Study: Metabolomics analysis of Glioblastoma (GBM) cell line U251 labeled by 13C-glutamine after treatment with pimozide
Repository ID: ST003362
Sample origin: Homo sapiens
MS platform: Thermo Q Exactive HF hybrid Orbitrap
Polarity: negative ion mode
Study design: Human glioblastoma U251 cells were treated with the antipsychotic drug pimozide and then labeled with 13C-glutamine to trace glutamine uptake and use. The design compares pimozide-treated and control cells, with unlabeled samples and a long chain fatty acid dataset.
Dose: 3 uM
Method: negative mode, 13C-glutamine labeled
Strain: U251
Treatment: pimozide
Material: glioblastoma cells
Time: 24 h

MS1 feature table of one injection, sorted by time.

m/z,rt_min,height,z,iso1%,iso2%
152.992,22.12,2.0e5,-,-,-
108.935,22.12,1.9e5,-,-,-
464.878,22.12,1.3e6,-,-,-
410.906,22.12,9.0e5,-,-,-
532.865,22.12,8.5e5,-,-,-
386.862,22.12,7.7e5,1,14,66
478.893,22.12,4.6e5,-,-,-
600.852,22.12,4.4e5,-,-,-
522.282,22.12,3.4e5,1,27,-
112.006,22.12,3.3e5,-,-,-
412.902,22.12,3.3e5,-,-,-
534.862,22.12,3.3e5,-,-,-
400.881,22.12,3.3e5,-,-,-
546.880,22.12,3.2e5,-,-,-
454.849,22.12,2.8e5,-,-,-
456.846,22.12,2.1e5,-,-,-
614.868,22.12,2.0e5,-,-,-
522.836,22.12,2.0e5,-,-,-
668.840,22.12,1.9e5,-,-,-
342.919,22.12,7.1e5,-,-,-
318.874,22.12,6.8e5,-,-,-
466.874,22.12,4.8e5,-,-,-
325.905,22.12,3.2e5,-,-,-
393.893,22.12,3.0e5,-,-,-
344.914,22.12,2.7e5,-,-,-
394.890,22.12,2.5e5,-,-,-
332.895,22.12,2.1e5,-,-,-
173.926,22.13,1.1e6,-,-,-
262.911,22.13,1.0e6,-,-,-
189.931,22.13,9.6e5,-,-,-
143.924,22.13,9.3e5,-,-,-
206.944,22.13,8.6e5,-,-,-
148.939,22.13,8.1e5,-,-,-
274.931,22.13,6.3e5,-,-,-
187.942,22.13,6.3e5,1,12,-
160.939,22.13,5.8e5,-,-,-
476.834,22.13,5.0e5,-,-,-
320.871,22.13,4.5e5,-,-,-
257.918,22.13,4.4e5,-,-,-
129.936,22.13,4.4e5,-,-,-
